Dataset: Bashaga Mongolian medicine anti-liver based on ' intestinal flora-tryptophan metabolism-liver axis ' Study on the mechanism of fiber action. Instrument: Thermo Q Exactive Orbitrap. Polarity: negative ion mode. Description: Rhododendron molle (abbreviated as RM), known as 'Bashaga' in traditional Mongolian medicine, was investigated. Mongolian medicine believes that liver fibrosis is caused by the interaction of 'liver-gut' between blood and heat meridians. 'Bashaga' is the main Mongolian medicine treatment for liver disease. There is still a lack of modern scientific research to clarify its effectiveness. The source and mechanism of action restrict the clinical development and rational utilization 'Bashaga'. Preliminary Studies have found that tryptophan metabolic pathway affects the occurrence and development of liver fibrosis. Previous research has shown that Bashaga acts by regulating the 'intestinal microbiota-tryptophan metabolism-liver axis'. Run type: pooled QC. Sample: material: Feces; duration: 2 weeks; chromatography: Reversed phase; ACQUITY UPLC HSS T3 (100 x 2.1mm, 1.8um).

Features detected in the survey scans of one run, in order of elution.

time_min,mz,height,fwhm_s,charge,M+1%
1.54,139.0502,3.0e5,9,-,-
1.54,338.1094,2.9e5,11,-,-
1.54,344.0835,2.8e5,15,-,-
1.54,203.0667,2.7e5,21,-,-
1.54,601.1282,2.6e5,11,-,-
1.54,173.0923,2.6e5,13,-,-
1.54,681.2088,2.3e5,9,-,-
1.54,210.0878,2.1e5,9,-,-
1.54,606.0741,1.7e5,17,-,-
1.54,236.0231,1.7e5,11,-,-
1.54,164.9854,1.6e5,9,-,-
1.54,565.0475,1.5e5,15,-,-
1.54,223.1084,1.4e5,13,-,-
1.54,171.0403,1.4e5,11,-,-
1.54,283.1035,1.3e5,9,-,-
1.54,454.0054,1.3e5,19,-,-
1.54,138.0662,1.2e5,9,-,-
1.54,146.0561,1.2e5,9,-,-
1.54,635.2037,1.2e5,11,-,-
1.54,602.0782,1.2e5,11,-,-
1.54,288.1202,1.1e5,11,-,-
1.54,783.1491,1.1e5,11,-,-
1.54,647.2034,1.1e5,9,-,-
1.54,188.0921,1.0e5,7,-,-
1.54,144.0291,1.0e5,9,-,-
1.54,318.1303,1.0e5,9,-,-
1.54,469.1671,9.1e4,9,-,-
1.54,239.0228,8.6e4,17,-,-
1.54,303.1198,7.8e4,13,-,-
1.54,557.0800,7.7e4,9,-,-
1.54,401.1308,7.3e4,15,-,-
1.54,214.0828,7.2e4,9,-,-
1.54,227.1145,7.1e4,9,-,-
1.54,262.0932,7.1e4,9,-,-
1.54,479.1178,7.0e4,9,-,-
1.54,825.2509,6.8e4,9,-,-
1.54,306.0831,6.5e4,13,-,-
1.54,193.0711,6.4e4,11,-,-
1.54,420.1094,5.1e4,11,-,-
1.54,292.1039,5.1e4,11,-,-
